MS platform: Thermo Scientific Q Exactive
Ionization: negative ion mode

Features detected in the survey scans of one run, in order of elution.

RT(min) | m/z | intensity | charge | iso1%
4.09 | 324.136 | 8.3e4 | - | -
4.09 | 154.051 | 8.1e4 | - | -
4.09 | 762.509 | 8.0e4 | 1 | 46
4.09 | 187.134 | 8.0e4 | - | -
4.09 | 124.040 | 8.0e4 | - | -
4.09 | 358.981 | 7.6e4 | - | -
4.09 | 252.974 | 7.2e4 | - | -
4.09 | 209.046 | 6.7e4 | - | -
4.09 | 178.950 | 6.7e4 | - | -
4.09 | 110.917 | 6.6e4 | - | -
4.09 | 199.134 | 6.5e4 | - | -
4.09 | 283.192 | 6.4e4 | - | -
4.09 | 738.509 | 6.4e4 | - | -
4.09 | 140.035 | 6.2e4 | - | -
4.09 | 407.990 | 6.1e4 | - | -
4.09 | 351.218 | 5.5e4 | - | -
4.09 | 184.062 | 5.5e4 | - | -
4.09 | 176.953 | 5.4e4 | - | -
4.09 | 790.541 | 5.1e4 | - | -
4.09 | 285.208 | 5.0e4 | - | -
4.09 | 313.239 | 5.0e4 | - | -
4.09 | 517.990 | 4.9e4 | - | -
4.09 | 184.052 | 4.5e4 | - | -
4.09 | 458.996 | 4.4e4 | - | -
4.09 | 513.996 | 4.3e4 | - | -
4.09 | 155.083 | 4.2e4 | - | -
4.11 | 123.949 | 3.0e5 | - | -
4.11 | 462.990 | 2.4e5 | - | -
4.11 | 165.078 | 1.7e5 | - | -
4.11 | 464.987 | 1.6e5 | - | -
4.11 | 183.041 | 8.0e4 | - | -
4.11 | 263.115 | 7.5e4 | - | -
4.11 | 299.092 | 7.1e4 | - | -
4.11 | 466.984 | 6.5e4 | - | -
4.11 | 215.015 | 5.6e4 | - | -
4.14 | 71.014 | 1.7e5 | - | -
4.14 | 844.564 | 9.4e4 | 1 | 50
4.14 | 816.532 | 7.8e4 | - | -
4.14 | 868.606 | 5.6e4 | - | -
4.16 | 342.080 | 6.7e4 | - | -
4.16 | 840.577 | 5.4e4 | - | -
4.16 | 117.056 | 3.5e4 | - | -
4.19 | 193.108 | 6.0e4 | - | -
4.19 | 792.532 | 4.4e4 | 1 | 52
4.19 | 107.036 | 3.9e4 | - | -
4.19 | 99.009 | 3.6e4 | - | -
4.21 | 208.935 | 3.7e5 | - | -
4.21 | 136.892 | 3.4e5 | - | -
4.21 | 135.895 | 1.2e5 | - | -
4.21 | 187.051 | 1.2e5 | - | -
4.21 | 95.980 | 1.0e5 | - | -
4.21 | 96.977 | 6.8e4 | - | -
4.21 | 250.982 | 6.2e4 | - | -
4.21 | 172.958 | 5.2e4 | - | -
4.21 | 137.892 | 4.1e4 | - | -
4.21 | 209.934 | 3.9e4 | - | -
4.24 | 76.970 | 2.0e5 | - | -
4.24 | 210.932 | 1.4e5 | - | -
4.24 | 119.947 | 8.7e4 | - | -
4.24 | 96.009 | 4.7e4 | - | -
4.24 | 194.906 | 4.0e4 | - | -
4.24 | 300.968 | 3.9e4 | - | -
4.24 | 74.962 | 3.4e4 | - | -
4.26 | 258.921 | 2.6e5 | - | -
4.26 | 179.038 | 2.2e5 | - | -
4.26 | 116.004 | 2.0e5 | - | -
4.26 | 172.088 | 1.7e5 | - | -
4.26 | 108.902 | 1.3e5 | - | -
4.26 | 276.932 | 1.3e5 | - | -
4.26 | 312.909 | 1.2e5 | 1 | 23
4.26 | 276.978 | 1.0e5 | - | -
4.26 | 150.887 | 7.6e4 | - | -
4.26 | 165.041 | 4.3e4 | - | -
4.26 | 236.033 | 3.8e4 | - | -
4.26 | 74.025 | 3.7e4 | - | -
4.26 | 259.921 | 3.6e4 | - | -
4.26 | 221.053 | 3.5e4 | - | -
4.29 | 181.062 | 2.9e5 | - | -
4.29 | 98.967 | 2.6e5 | - | -
4.29 | 128.999 | 1.7e5 | - | -
4.29 | 130.996 | 1.1e5 | - | -
4.29 | 252.055 | 9.8e4 | - | -
4.29 | 329.923 | 9.5e4 | - | -
4.29 | 152.884 | 8.6e4 | - | -
4.29 | 226.005 | 7.2e4 | - | -
4.29 | 257.925 | 6.4e4 | - | -
4.29 | 132.900 | 5.3e4 | - | -
4.29 | 92.899 | 4.6e4 | - | -
4.29 | 220.971 | 4.5e4 | - | -
4.29 | 115.004 | 4.1e4 | - | -
4.29 | 278.975 | 3.9e4 | - | -
4.29 | 254.052 | 3.5e4 | - | -
4.31 | 219.176 | 4.1e5 | - | -
4.31 | 173.004 | 2.0e5 | - | -
4.31 | 118.001 | 1.4e5 | - | -
4.31 | 222.011 | 1.2e5 | - | -
4.31 | 171.004 | 1.0e5 | - | -
4.31 | 174.964 | 5.7e4 | - | -
4.31 | 184.000 | 5.4e4 | - | -
4.31 | 166.984 | 4.1e4 | - | -
4.33 | 224.008 | 1.5e5 | - | -
4.33 | 200.932 | 1.2e5 | - | -
4.33 | 169.007 | 1.1e5 | - | -
4.33 | 198.935 | 1.0e5 | - | -
4.33 | 110.899 | 9.0e4 | - | -
4.33 | 202.929 | 6.1e4 | - | -
4.33 | 182.003 | 5.0e4 | - | -
4.33 | 78.986 | 4.2e4 | - | -
4.33 | 254.939 | 3.9e4 | - | -
4.36 | 92.899 | 3.8e4 | - | -
4.41 | 235.006 | 3.6e4 | - | -
4.46 | 216.078 | 1.3e5 | 1 | 14
4.53 | 124.052 | 2.3e5 | - | -
4.53 | 118.970 | 3.9e4 | - | -
4.56 | 148.040 | 3.5e5 | 1 | 10
4.61 | 205.062 | 2.2e5 | - | -
4.61 | 241.039 | 3.7e4 | - | -
4.68 | 237.003 | 4.3e4 | - | -
4.70 | 109.041 | 1.7e5 | - | -
4.73 | 342.500 | 3.8e4 | - | -
4.80 | 80.965 | 7.6e4 | - | -
4.80 | 220.179 | 6.9e4 | - | -
4.80 | 70.927 | 3.4e4 | - | -
4.85 | 283.084 | 4.1e4 | - | -
4.88 | 158.046 | 2.4e5 | - | -
4.92 | 335.125 | 1.7e5 | 1 | 19
4.92 | 305.115 | 4.9e4 | - | -
4.95 | 184.062 | 9.5e4 | - | -
4.97 | 371.102 | 1.1e5 | - | -
5.05 | 107.036 | 4.0e4 | - | -
5.10 | 759.501 | 4.5e4 | - | -
5.10 | 871.344 | 3.5e4 | - | -
5.17 | 70.927 | 4.0e4 | - | -
5.17 | 140.923 | 3.9e4 | - | -
5.17 | 195.890 | 3.5e4 | - | -
5.27 | 885.551 | 4.1e4 | - | -
5.27 | 158.127 | 4.0e4 | - | -
5.46 | 650.499 | 3.6e4 | - | -
5.58 | 301.108 | 7.1e4 | - | -
5.58 | 649.499 | 3.5e4 | - | -
5.61 | 494.484 | 3.5e4 | - | -
5.63 | 661.329 | 4.7e4 | - | -
5.66 | 948.006 | 3.8e4 | - | -
5.66 | 981.344 | 3.6e4 | - | -
5.68 | 567.000 | 4.0e4 | - | -
5.68 | 604.997 | 3.8e4 | - | -
5.71 | 819.673 | 4.0e4 | - | -
5.73 | 371.102 | 8.9e4 | - | -
5.73 | 982.010 | 5.0e4 | - | -
5.73 | 918.508 | 4.1e4 | - | -
5.73 | 391.653 | 3.8e4 | - | -
5.73 | 728.671 | 3.5e4 | - | -
5.75 | 173.004 | 1.4e5 | - | -
5.75 | 70.965 | 5.6e4 | - | -
5.75 | 143.028 | 5.2e4 | - | -
5.75 | 333.110 | 4.2e4 | - | -
5.75 | 249.978 | 3.6e4 | - | -
5.78 | 179.038 | 8.4e4 | - | -
5.78 | 141.030 | 5.3e4 | - | -
5.78 | 392.319 | 4.1e4 | - | -
5.80 | 335.125 | 1.7e5 | 1 | 23
5.80 | 355.485 | 4.1e4 | - | -
5.80 | 944.512 | 3.6e4 | - | -
5.83 | 755.507 | 4.4e4 | - | -
5.85 | 733.997 | 5.2e4 | - | -
5.85 | 704.500 | 4.1e4 | - | -
5.88 | 757.504 | 6.1e4 | - | -
5.88 | 925.014 | 4.8e4 | - | -
5.90 | 499.324 | 3.9e4 | - | -
5.92 | 430.317 | 4.5e4 | - | -
5.92 | 589.993 | 4.5e4 | - | -
5.97 | 106.041 | 3.9e5 | - | -
5.97 | 677.999 | 4.8e4 | - | -
6.00 | 693.669 | 3.6e4 | - | -
6.02 | 820.339 | 4.3e4 | - | -
6.02 | 499.989 | 4.3e4 | - | -
6.02 | 732.999 | 4.3e4 | - | -
6.07 | 947.009 | 5.8e4 | - | -
6.07 | 838.340 | 4.9e4 | - | -
6.07 | 839.672 | 4.5e4 | - | -
6.07 | 819.007 | 4.3e4 | - | -
6.07 | 656.670 | 3.8e4 | - | -
6.07 | 109.041 | 3.5e4 | - | -
6.09 | 620.003 | 5.6e4 | - | -
6.09 | 799.343 | 4.7e4 | - | -
6.09 | 679.663 | 4.5e4 | - | -
6.12 | 696.333 | 4.8e4 | - | -
6.12 | 891.010 | 4.1e4 | - | -
6.14 | 978.015 | 4.2e4 | - | -
6.14 | 202.929 | 3.6e4 | - | -
6.19 | 540.497 | 7.0e4 | - | -
6.19 | 207.044 | 5.5e4 | - | -
6.19 | 702.503 | 3.7e4 | - | -
6.21 | 248.080 | 6.4e4 | - | -
6.21 | 391.653 | 5.5e4 | - | -
6.21 | 919.507 | 5.3e4 | - | -
6.24 | 168.136 | 9.3e4 | - | -
6.24 | 205.040 | 5.3e4 | - | -
6.24 | 929.671 | 4.2e4 | - | -
6.26 | 205.047 | 1.6e5 | - | -
